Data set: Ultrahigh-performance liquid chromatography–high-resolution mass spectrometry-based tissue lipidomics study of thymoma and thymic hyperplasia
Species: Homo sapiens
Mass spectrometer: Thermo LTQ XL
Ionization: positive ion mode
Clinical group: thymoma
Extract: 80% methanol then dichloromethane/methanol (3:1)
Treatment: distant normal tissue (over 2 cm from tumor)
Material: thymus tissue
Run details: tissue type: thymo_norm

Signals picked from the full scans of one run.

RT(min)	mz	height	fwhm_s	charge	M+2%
0.99	403.351	1.4e4	7	-	-
0.99	666.430	1.1e4	5	1	-
0.99	254.248	1.1e4	4	-	-
0.99	370.403	7.4e3	5	-	-
0.99	933.591	7.1e3	4	-	-
0.99	660.423	3.0e3	5	-	-
1.01	445.366	4.6e4	6	1	-
1.01	427.356	4.5e4	4	1	-
1.01	548.369	2.4e4	8	1	-
1.01	485.358	1.9e4	5	-	-
1.01	550.269	1.5e4	6	-	-
1.01	297.082	9.3e3	6	-	-
1.01	435.370	8.0e3	6	-	-
1.01	522.277	5.5e3	7	-	-
1.01	122.125	5.3e3	16	-	-
1.01	120.078	4.4e3	4	-	-
1.01	274.282	3.9e3	7	-	-
1.02	328.320	7.2e4	5	1	-
1.02	364.341	4.8e4	5	1	-
1.02	312.362	3.8e4	5	1	-
1.02	337.273	3.4e4	5	1	-
1.02	326.377	2.7e4	5	-	-
1.02	959.607	2.5e4	6	1	-
1.02	196.840	2.0e4	9	-	-
1.02	598.377	1.7e4	6	-	-
1.02	390.312	1.3e4	5	-	-
1.02	319.283	1.2e4	7	-	-
1.02	556.336	7.1e3	7	-	-
1.02	622.500	6.2e3	6	-	-
1.02	580.236	3.9e3	13	-	-
1.04	292.284	7.4e4	5	1	-
1.04	401.409	2.5e4	6	-	-
1.04	275.258	1.7e4	5	-	-
1.04	320.315	1.4e4	5	-	-
1.04	338.341	1.1e4	8	-	-
1.04	466.408	6.9e3	5	-	-
1.04	804.599	6.0e3	5	-	-
1.04	354.300	5.9e3	4	-	-
1.04	636.420	5.8e3	8	-	-
1.04	284.295	5.6e3	4	-	-
1.04	216.196	5.3e3	6	-	-
1.04	425.246	4.1e3	7	-	-
1.06	284.222	3.0e4	5	-	-
1.06	244.190	2.9e4	6	-	-
1.06	484.304	2.5e4	6	1	-
1.06	384.310	2.1e4	5	1	-
1.06	268.227	1.1e4	6	-	-
1.06	238.216	1.0e4	7	-	-
1.06	716.549	7.9e3	7	-	-
1.06	310.273	7.3e3	5	-	-
1.06	760.575	6.3e3	6	-	-
1.06	777.540	6.3e3	4	-	-
1.06	372.309	3.6e3	6	-	-
1.07	467.277	2.8e4	7	1	-
1.07	325.321	2.7e4	8	1	-
1.07	554.174	2.7e4	5	1	-
1.07	650.436	2.4e4	6	1	-
1.07	482.358	1.4e4	7	-	-
1.07	422.382	1.4e4	7	-	-
1.07	364.214	1.3e4	6	-	-
1.07	510.353	7.8e3	10	-	-
1.07	456.288	7.4e3	6	-	-
1.07	755.527	6.6e3	6	2	-
1.07	414.392	6.6e3	7	-	-
1.07	548.311	6.6e3	4	-	-
1.07	520.279	5.7e3	4	-	-
1.07	263.237	4.8e3	4	-	-
1.07	644.341	4.5e3	10	-	-
1.07	364.356	4.3e3	5	-	-
1.07	878.533	4.3e3	8	-	-
1.07	848.562	4.1e3	8	-	-
1.07	200.164	3.8e3	7	-	-
1.07	109.075	3.7e3	8	-	-
1.09	350.326	6.5e4	5	1	-
1.09	103.111	1.5e4	17	-	-
1.09	672.522	1.4e4	7	1	-
1.09	733.515	8.5e3	6	2	-
1.09	582.204	8.2e3	5	-	-
1.09	824.560	7.1e3	7	1	-
1.09	307.226	6.8e3	4	-	-
1.09	676.451	6.1e3	7	-	-
1.09	495.413	5.4e3	7	-	-
1.09	302.245	4.2e3	4	-	-
1.09	312.016	4.0e3	6	-	-
1.11	376.317	1.9e4	5	1	-
1.11	378.357	1.7e4	6	-	-
1.11	532.337	1.5e4	7	1	-
1.11	628.496	1.5e4	8	1	-
1.11	711.502	1.2e4	6	2	-
1.11	808.566	1.1e4	7	1	-
1.11	526.311	1.1e4	8	1	-
1.11	508.374	9.8e3	6	-	-
1.11	298.346	7.6e3	5	-	-
1.11	438.296	6.1e3	7	-	-
1.11	388.392	5.9e3	7	-	-
1.11	274.269	5.3e3	21	-	-
1.11	306.278	3.7e3	10	-	-
1.11	408.292	3.4e3	4	-	-
1.11	369.346	3.0e3	9	-	-
1.12	436.341	3.5e4	10	1	-
1.12	584.471	1.8e4	8	1	-
1.12	689.489	1.7e4	6	2	-
1.12	425.408	1.0e4	6	-	-
1.12	306.300	9.5e3	4	-	-
1.12	395.362	9.3e3	4	-	-
1.12	380.351	9.0e3	5	-	-
1.12	184.180	8.4e3	12	-	-
1.12	428.372	5.7e3	5	-	-
1.12	234.221	5.3e3	4	-	-
1.12	370.403	4.5e3	4	-	-
1.12	333.299	3.6e3	5	-	-
1.12	162.112	3.0e3	6	-	-
1.14	645.464	4.3e4	5	2	-
1.14	270.315	4.2e4	5	1	-
1.14	667.476	3.3e4	5	2	-
1.14	427.424	3.1e4	6	1	-
1.14	496.419	2.9e4	7	1	-
1.14	540.445	2.7e4	9	1	-
1.14	125.986	2.1e4	16	-	-
1.14	139.122	1.3e4	13	-	-
1.14	516.423	5.6e3	15	-	-
1.14	212.201	4.8e3	5	-	-
1.14	876.588	4.4e3	7	-	-
1.14	151.061	3.9e3	7	-	-
1.14	638.399	3.8e3	6	-	-
1.14	822.546	3.2e3	6	-	-
1.14	832.569	3.1e3	11	-	-
1.16	544.362	6.4e4	8	1	-
1.16	145.169	5.4e4	10	-	-
1.16	311.013	5.3e4	20	-	-
1.16	623.451	5.1e4	5	2	-
1.16	115.122	4.9e4	13	-	-
1.16	116.143	2.4e4	10	-	-
1.16	100.111	1.2e4	11	-	-
1.16	558.353	1.1e4	6	1	-
1.16	324.216	7.2e3	8	-	-
1.16	554.439	6.6e3	5	-	-
1.16	354.314	5.7e3	5	-	-
1.16	265.008	5.7e3	7	-	-
1.16	259.966	5.1e3	19	-	-
1.16	182.165	4.7e3	5	-	-
1.16	231.971	4.4e3	8	-	-
1.16	480.424	4.3e3	7	-	-
1.16	806.550	4.2e3	9	-	-
1.16	112.075	4.1e3	14	-	-
1.16	488.298	3.4e3	5	-	-
1.17	601.438	5.9e4	4	2	-
1.17	452.393	4.4e4	5	1	-
1.17	250.956	2.6e4	13	-	-
1.17	117.138	2.4e4	13	-	-
1.17	372.346	1.6e4	7	1	-
1.17	116.106	9.6e3	15	-	-
1.17	622.404	7.5e3	15	-	-
1.17	1184.841	6.7e3	5	-	-
1.17	354.311	5.9e3	8	-	-
1.17	134.986	5.9e3	9	-	-
1.17	103.122	4.9e3	14	-	-
1.17	846.546	3.4e3	7	-	-
1.17	113.070	3.3e3	6	-	-
1.17	417.368	3.2e3	6	-	-
1.17	221.060	3.1e3	6	-	-
1.19	579.425	4.2e4	4	2	-
1.19	408.367	2.4e4	10	-	-
1.19	459.414	1.9e4	4	-	-
1.19	422.346	9.9e3	6	-	-
1.19	399.320	8.7e3	5	-	-
1.19	1140.814	8.3e3	7	1	-
1.19	436.397	6.0e3	8	-	-
1.19	444.377	5.3e3	5	-	-
1.21	557.411	2.7e4	7	2	-
1.21	273.254	5.8e3	9	-	-
1.22	226.180	6.2e4	5	1	16
1.22	209.153	5.7e4	5	-	-
1.22	163.148	5.4e4	5	-	-
1.22	270.243	4.6e4	5	1	-
1.22	191.143	3.9e4	6	-	-
1.22	328.320	2.3e4	6	1	-
1.22	107.085	2.0e4	5	-	-
1.22	371.100	1.9e4	6	-	-
1.22	1096.789	1.2e4	6	1	-
1.22	131.085	1.1e4	4	-	-
1.22	149.132	1.0e4	5	-	-
1.22	198.185	1.0e4	10	-	-
1.22	209.177	9.8e3	6	-	-
1.22	208.169	8.9e3	9	-	-
1.22	109.100	5.4e3	9	-	-
1.22	482.150	5.3e3	4	-	-
1.22	111.080	4.8e3	6	-	-
1.22	214.180	4.7e3	13	-	-
1.22	147.116	4.4e3	10	-	-
1.22	365.304	4.4e3	5	-	-
1.22	117.069	3.3e3	4	-	-
1.24	327.336	6.6e4	5	-	-
1.24	771.643	4.6e4	6	1	-
1.24	710.569	3.6e4	6	1	9
1.24	448.184	3.0e4	6	1	-
1.24	535.398	2.3e4	6	2	-
1.24	1052.763	1.8e4	7	1	21
1.24	230.247	1.6e4	8	-	-
1.24	623.526	1.3e4	5	1	-
1.24	198.725	7.2e3	9	-	-
1.24	561.532	5.5e3	11	-	-
1.24	398.434	4.8e3	4	-	-
1.24	409.370	4.6e3	9	-	-
1.24	273.290	4.4e3	4	-	-
1.24	274.282	3.7e3	8	-	-
1.24	398.247	3.5e3	10	-	-
1.24	198.720	3.0e3	6	-	-
1.26	272.222	6.0e4	5	1	-
1.26	256.227	5.1e4	9	1	-
1.26	667.596	4.5e4	9	1	11
1.26	428.408	3.4e4	6	1	-
1.26	366.230	3.0e4	6	-	-
1.26	1008.735	2.1e4	6	1	-
1.26	458.304	1.9e4	6	-	-
1.26	665.573	1.4e4	4	-	-
1.26	562.480	1.2e4	5	-	-
1.26	996.757	1.1e4	4	-	-
1.26	647.500	1.1e4	5	-	-
1.26	368.314	8.7e3	7	-	-
1.26	444.361	7.2e3	5	1	-
1.26	694.463	7.0e3	7	-	-
1.26	532.225	6.3e3	7	-	-
1.26	715.487	5.8e3	5	-	-
1.26	472.356	5.5e3	6	-	-
1.26	1021.830	4.9e3	6	-	-
1.26	283.276	4.9e3	7	-	-
1.26	228.206	3.4e3	8	-	-
1.27	513.385	2.3e4	5	2	-
1.27	550.385	7.8e3	10	-	-
1.27	963.789	5.5e3	4	-	-
1.27	928.769	4.6e3	4	-	-
1.27	580.358	4.4e3	9	-	-
1.27	704.499	3.8e3	9	-	-
1.29	508.338	4.0e4	8	1	-
1.29	585.530	2.9e4	6	1	-
1.29	682.517	2.9e4	7	1	-
1.29	964.710	2.1e4	7	1	-
1.29	491.372	1.4e4	8	2	-
1.29	413.322	5.9e3	4	-	-
1.29	453.165	5.8e3	7	-	-
1.29	282.263	5.4e3	7	-	-
1.29	813.496	5.1e3	10	-	-
1.29	158.117	4.8e3	24	-	-
1.29	636.510	4.4e3	7	-	-
1.29	1036.756	3.0e3	6	-	-
1.30	634.536	2.6e4	5	1	-
1.30	105.042	2.4e4	5	-	-
1.30	966.788	2.1e4	7	1	-
1.30	437.191	1.5e4	8	1	-
1.30	696.505	1.4e4	6	1	-
1.30	376.317	1.3e4	7	1	-
1.30	196.845	1.2e4	10	-	-
1.30	469.359	9.9e3	9	2	-
1.30	181.158	9.1e3	7	-	-
1.30	331.284	8.9e3	8	-	-
1.30	250.177	8.1e3	7	-	-
1.30	403.352	8.1e3	6	-	-
1.30	230.202	7.0e3	10	-	-
1.30	374.302	6.9e3	7	-	-
1.30	362.302	6.9e3	5	-	-
1.30	631.527	6.2e3	4	2	-
1.30	320.234	5.7e3	7	-	-
1.30	266.172	5.3e3	4	-	-
1.30	794.900	5.3e3	11	-	-
1.30	689.578	5.2e3	7	-	-
1.30	447.251	4.7e3	8	-	-
1.30	770.491	4.6e3	8	-	-
1.30	116.081	4.0e3	7	-	-
1.30	1013.796	3.7e3	4	-	-
1.30	556.527	3.0e3	12	-	-
1.30	906.566	3.0e3	7	-	-
1.32	685.518	5.8e4	6	1	-
1.32	626.409	4.8e4	7	1	-
1.32	227.164	4.5e4	6	1	-
1.32	348.310	4.5e4	7	-	-
1.32	415.235	4.1e4	7	1	-
1.32	920.685	2.7e4	7	1	14
1.32	686.570	2.5e4	7	1	-
1.32	707.500	2.1e4	6	1	-
1.32	690.530	1.7e4	6	-	-
1.32	1198.025	1.4e4	6	1	-
1.32	745.510	1.4e4	5	1	-
1.32	549.316	1.4e4	8	1	-
1.32	793.624	1.4e4	9	1	-
1.32	244.195	1.2e4	10	-	-
1.32	916.751	1.1e4	6	1	-
1.32	769.468	1.1e4	6	1	-
1.32	244.185	1.0e4	10	1	-
1.32	244.197	9.7e3	10	-	-
1.32	406.328	9.7e3	5	-	-
1.32	683.538	8.6e3	6	-	-
1.32	193.158	8.3e3	4	-	-
1.32	313.273	6.8e3	7	-	-
1.32	211.169	6.7e3	5	-	-
1.32	589.564	6.3e3	7	-	-
1.32	656.030	6.2e3	4	-	-
1.32	635.479	6.2e3	6	-	-
1.32	445.372	6.1e3	7	-	-
1.32	221.175	5.6e3	5	-	-
1.32	941.614	4.9e3	4	-	-
1.32	985.640	4.2e3	4	-	-
1.32	122.080	4.2e3	12	-	-
1.32	507.269	3.9e3	7	-	-
1.32	828.536	3.9e3	8	-	-
1.32	246.197	3.6e3	5	-	-
1.32	1082.759	3.0e3	6	-	-
1.34	364.341	2.3e4	11	1	-
1.34	461.303	2.0e4	9	1	-
1.34	308.294	1.0e4	6	-	-
1.34	340.393	7.4e3	5	-	-
1.34	146.164	7.3e3	7	-	-
1.34	1050.740	6.6e3	6	-	-
1.34	925.640	5.5e3	4	-	-
1.34	897.587	4.8e3	4	-	-
1.34	664.451	4.2e3	10	-	-
1.34	815.475	4.1e3	5	-	-
1.34	236.167	3.8e3	10	-	-
1.34	830.550	3.6e3	19	-	-
1.35	876.659	4.7e4	6	1	9
1.35	401.247	3.9e4	9	1	-
1.35	527.334	2.4e4	11	1	-
1.35	534.353	7.4e3	11	-	-
1.35	294.279	6.8e3	8	-	-
1.35	535.225	6.0e3	9	-	-
1.35	296.294	5.6e3	6	-	-
1.35	713.605	4.0e3	4	-	-
1.35	483.221	3.8e3	9	-	-
1.35	608.389	3.4e3	7	-	-
1.37	714.601	1.5e4	6	1	-
1.37	320.315	1.1e4	7	-	-
1.37	488.392	6.3e3	15	-	-
1.37	563.068	3.7e3	5	-	-
1.37	447.347	3.0e3	5	-	-
1.37	858.649	3.0e3	5	-	-
1.39	832.633	5.8e4	6	1	-
1.39	399.393	9.4e3	14	-	-
1.39	187.046	3.2e3	23	-	-
1.40	111.091	5.1e4	28	-	-
1.40	615.580	1.6e4	7	1	-
1.40	316.308	8.0e3	6	2	-
1.40	350.304	6.0e3	7	-	-
1.40	835.582	5.9e3	4	2	-
1.40	428.327	4.3e3	5	-	-
1.42	788.607	6.0e4	6	1	7
1.42	429.404	1.8e4	22	1	-
1.42	678.467	1.2e4	9	1	-
1.42	205.074	7.8e3	19	-	-
1.44	628.192	1.3e4	5	1	-
1.44	813.568	6.1e3	6	2	-
1.44	656.223	5.0e3	5	1	-
1.44	382.367	3.6e3	8	-	-
1.46	558.435	6.3e4	5	1	-
1.46	744.581	5.9e4	5	1	7
1.46	351.336	3.4e4	8	1	-
1.46	606.507	3.3e4	6	1	-
1.46	769.544	1.8e4	7	2	-
1.46	791.558	1.2e4	8	2	-
1.46	112.075	6.4e3	56	-	-
1.46	667.611	6.0e3	6	1	-
1.46	510.389	4.9e3	7	-	-
1.46	413.408	4.3e3	6	-	-
1.46	427.425	3.9e3	5	-	-
1.46	533.716	3.8e3	5	3	-
1.47	113.107	7.3e4	11	-	-
1.47	426.466	4.4e4	5	1	-
1.47	251.143	7.1e3	37	-	-
1.47	262.253	5.2e3	5	-	-
1.47	391.402	3.7e3	5	-	-
1.49	379.367	7.4e4	10	1	-
1.49	500.465	1.1e4	8	-	-
1.49	273.253	3.2e3	5	-	-
1.51	700.555	5.4e4	7	1	5
1.51	747.531	2.3e4	8	2	-
1.51	466.327	6.4e3	7	1	-
1.51	852.592	3.5e3	12	-	-
1.53	725.518	4.1e4	6	2	-
1.53	632.522	1.2e4	8	1	-
1.53	171.991	6.8e3	42	-	-
1.53	409.016	3.6e3	31	-	-
1.55	836.597	6.4e3	10	1	-
1.55	240.180	4.5e3	20	-	-
1.55	378.999	3.8e3	19	-	-
1.57	703.506	6.0e4	7	2	-
1.57	656.529	5.0e4	7	1	6
1.59	174.160	7.3e4	40	-	-
1.59	145.169	6.6e4	16	-	-
1.59	259.965	6.3e3	32	-	-
1.59	198.727	3.4e3	17	-	-
1.60	115.122	6.5e4	24	-	-
1.60	111.091	6.1e4	14	-	-
1.60	367.367	2.1e4	7	1	-
1.60	395.398	1.1e4	7	1	-
1.60	338.341	7.8e3	8	1	-
1.60	806.550	7.0e3	17	1	-
1.60	196.836	5.5e3	20	-	-
1.60	185.164	4.8e3	34	-	-
1.60	221.060	3.5e3	17	-	-
1.60	168.016	3.1e3	20	-	-
1.60	568.538	3.0e3	10	-	-
